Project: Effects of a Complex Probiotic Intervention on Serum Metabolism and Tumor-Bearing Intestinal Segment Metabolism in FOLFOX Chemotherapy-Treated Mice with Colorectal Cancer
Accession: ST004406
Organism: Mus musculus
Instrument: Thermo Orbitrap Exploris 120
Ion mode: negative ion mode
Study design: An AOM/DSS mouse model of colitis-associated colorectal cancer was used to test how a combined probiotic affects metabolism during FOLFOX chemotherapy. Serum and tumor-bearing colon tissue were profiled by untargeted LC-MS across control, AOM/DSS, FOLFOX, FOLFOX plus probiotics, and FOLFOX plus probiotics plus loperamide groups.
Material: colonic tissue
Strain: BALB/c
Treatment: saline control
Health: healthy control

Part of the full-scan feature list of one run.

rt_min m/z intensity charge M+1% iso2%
0.19 666.057 3.9e6 1 49 -
0.21 98.949 4.4e7 - - -
0.21 439.062 2.6e7 1 20 -
0.21 226.993 2.4e7 1 8 -
0.21 100.946 1.4e7 - - -
0.21 489.275 3.1e6 1 31 -
0.21 183.004 2.7e6 - - -
0.22 465.302 4.3e8 1 31 3
0.22 265.147 1.1e8 1 13 4
0.22 172.991 6.9e7 1 5 5
0.22 463.286 4.6e7 1 29 -
0.22 309.173 3.4e7 1 15 -
0.22 293.178 2.9e7 1 15 -
0.22 188.985 2.0e7 - - -
0.22 229.053 9.1e6 - - -
0.22 337.204 6.1e6 1 16 -
0.22 201.022 5.6e6 1 8 -
0.22 381.230 3.7e6 - - -
0.22 547.305 3.0e6 - - -
0.22 479.317 2.9e6 - - -
0.22 477.302 2.8e6 - - -
0.22 333.006 2.1e6 - - -
0.23 187.041 2.0e8 1 7 1
0.23 325.183 9.0e7 1 20 4
0.23 339.198 5.6e7 1 21 3
0.23 186.045 4.9e7 1 8 26
0.23 353.199 1.6e7 - - -
0.23 397.225 9.2e6 1 18 -
0.23 213.149 6.2e6 - - -
0.23 321.042 4.5e6 - - -
0.23 190.051 4.3e6 - - -
0.23 481.297 3.7e6 - - -
0.23 479.281 3.7e6 - - -
0.24 311.167 8.9e7 1 19 4
0.24 394.077 4.8e7 1 21 3
0.24 297.152 3.1e7 1 16 5
0.24 441.250 3.8e6 1 25 -
0.24 126.904 2.4e6 - - -
0.25 212.001 5.1e7 1 8 5
0.25 146.965 3.5e7 - - -
0.25 119.975 3.1e7 - - -
0.25 677.533 1.7e7 1 47 -
0.25 112.985 1.5e7 - - -
0.25 239.059 1.5e7 - - -
0.25 675.517 1.4e7 1 44 -
0.25 223.027 1.3e7 - - -
0.25 703.549 1.2e7 1 50 -
0.25 651.517 1.0e7 - - -
0.25 313.077 1.0e7 - - -
0.25 165.040 9.2e6 - - -
0.25 679.550 9.0e6 - - -
0.25 94.980 7.3e6 - - -
0.25 303.051 6.9e6 - - -
0.25 529.302 3.2e6 - - -
0.25 197.019 3.2e6 - - -
0.25 485.276 3.1e6 - - -
0.25 236.095 2.5e6 - - -
0.25 209.154 2.2e6 - - -
0.25 188.001 2.2e6 - - -
0.25 240.057 2.1e6 - - -
0.25 535.271 2.0e6 - - -
0.26 285.221 1.1e7 - - -
0.26 309.221 9.2e6 1 24 -
0.26 257.138 4.3e6 - - -
0.26 217.017 4.0e6 - - -
0.26 203.001 3.6e6 - - -
0.26 227.005 3.3e6 - - -
0.28 865.498 1.9e8 1 57 -
0.28 239.128 7.4e7 - - -
0.28 195.138 2.8e7 - - -
0.28 211.133 7.0e6 - - -
0.28 196.010 3.2e6 - - -
0.28 537.287 1.9e6 - - -
0.29 817.499 6.4e7 - - -
0.29 819.513 6.0e7 - - -
0.30 331.263 4.8e8 1 23 -
0.30 357.278 1.7e8 - - -
0.30 359.294 8.1e7 - - -
0.30 410.235 5.5e7 - - -
0.30 333.279 5.4e7 - - -
0.30 793.499 3.9e7 - - -
0.30 795.514 3.0e7 1 49 -
0.30 771.514 3.0e7 1 52 -
0.30 365.341 2.6e7 1 29 -
0.30 388.251 2.1e7 - - -
0.30 362.235 1.8e7 - - -
0.30 773.530 1.5e7 1 52 -
0.30 386.235 1.2e7 - - -
0.30 695.594 9.4e6 - - -
0.30 639.531 8.6e6 1 52 -
0.30 124.991 2.6e6 - - -
0.31 303.231 2.9e9 1 22 2
0.31 327.231 1.5e9 1 24 -
0.31 607.470 2.8e8 1 45 -
0.31 631.470 2.7e8 1 45 -
0.31 305.247 2.7e8 1 22 2
0.31 329.247 2.1e8 1 24 -
0.31 153.981 1.4e8 1 2 5
0.31 655.470 1.3e8 1 52 -
0.31 609.485 8.5e7 1 40 -
0.31 585.486 6.8e7 1 48 -
0.31 307.263 4.9e7 1 19 -
0.31 301.216 4.6e7 1 18 24
0.31 583.470 4.2e7 1 39 -
0.31 347.257 3.6e7 - - -
0.31 561.486 3.5e7 1 27 -
0.31 587.501 3.3e7 1 41 -
0.31 537.486 3.1e7 1 42 -
0.31 309.278 3.1e7 1 24 -
0.31 563.502 3.0e7 1 42 -
0.31 611.501 2.4e7 1 42 -
0.31 110.975 2.4e7 - - -
0.31 559.471 2.1e7 1 54 -
0.31 535.471 2.1e7 1 47 -
0.31 613.517 2.0e7 1 36 -
0.31 335.221 1.8e7 - - -
0.31 345.242 1.7e7 1 28 -
0.31 565.517 1.3e7 1 52 -
0.31 746.509 1.3e7 1 76 -
0.31 748.523 1.2e7 1 29 -
0.31 70.164 1.2e7 - - -
0.31 187.050 1.2e7 - - -
0.31 295.226 1.2e7 - - -
0.31 80.965 1.1e7 - - -
0.31 317.211 1.1e7 - - -
0.31 297.242 1.0e7 - - -
0.31 605.454 1.0e7 1 45 -
0.31 539.502 9.6e6 - - -
0.31 555.271 8.6e6 - - -
0.31 159.056 8.4e6 - - -
0.31 589.517 8.1e6 1 38 -
0.31 615.532 7.0e6 - - -
0.31 557.454 6.5e6 - - -
0.31 750.541 6.1e6 - - -
0.31 581.455 6.0e6 - - -
0.31 325.216 5.5e6 - - -
0.31 72.830 5.2e6 - - -
0.31 361.236 5.1e6 - - -
0.31 70.275 4.9e6 - - -
0.31 322.245 4.9e6 - - -
0.31 363.252 4.8e6 - - -
0.31 533.455 4.6e6 - - -
0.31 379.224 4.1e6 - - -
0.31 259.242 4.0e6 - - -
0.31 591.533 3.8e6 - - -
0.31 321.232 3.7e6 - - -
0.31 182.045 3.4e6 - - -
0.31 72.942 2.6e6 - - -
0.31 297.278 2.3e6 - - -
0.31 81.808 2.2e6 - - -
0.32 281.247 6.9e8 1 19 2
0.32 255.232 5.6e8 1 18 2
0.32 279.231 3.8e8 1 21 2
0.32 283.263 2.0e8 1 19 2
0.32 253.216 1.1e8 1 17 -
0.32 277.216 2.1e7 1 21 -
0.32 269.247 1.5e7 1 18 -
0.32 722.510 1.0e7 - - -
0.32 267.232 9.6e6 1 20 -
0.32 766.536 5.2e6 - - -
0.32 174.055 3.4e6 - - -
0.32 762.505 3.0e6 1 43 -
0.33 351.216 2.4e7 1 21 -
0.33 363.207 4.2e6 - - -
0.33 377.234 3.9e6 - - -
0.33 399.219 3.0e6 - - -
0.33 385.234 2.6e6 - - -
0.33 276.028 2.4e6 - - -
0.33 379.249 2.1e6 - - -
0.33 388.209 2.1e6 - - -
0.34 629.453 9.5e6 1 42 -
0.34 333.205 5.5e6 - - -
0.34 339.208 4.5e6 1 25 44
0.34 241.020 4.3e6 - - -
0.34 249.006 4.2e6 - - -
0.34 353.233 2.8e6 - - -
0.35 254.980 2.3e7 - - -
0.35 653.452 9.2e6 1 44 -
0.35 677.452 6.7e6 1 40 -
0.35 669.425 4.2e6 1 67 -
0.35 681.483 3.8e6 - - -
0.35 645.426 3.2e6 1 37 -
0.35 679.466 2.8e6 1 43 -
0.36 263.022 3.7e6 - - -
0.37 188.034 1.5e7 - - -
0.37 511.471 1.1e7 - - -
0.37 112.954 8.9e6 - - -
0.37 116.928 4.0e6 - - -
0.37 160.040 3.9e6 - - -
0.37 95.952 3.9e6 - - -
0.37 693.426 3.1e6 1 62 -
0.37 261.033 2.4e6 - - -
0.37 520.246 2.3e6 - - -
0.39 492.258 1.0e8 1 28 -
0.39 516.258 7.3e7 1 28 -
0.39 347.257 4.8e7 1 26 -
0.39 251.014 4.6e7 1 7 1
0.39 227.201 4.2e7 1 13 -
0.39 345.242 2.3e7 1 27 -
0.39 271.227 2.0e7 1 19 -
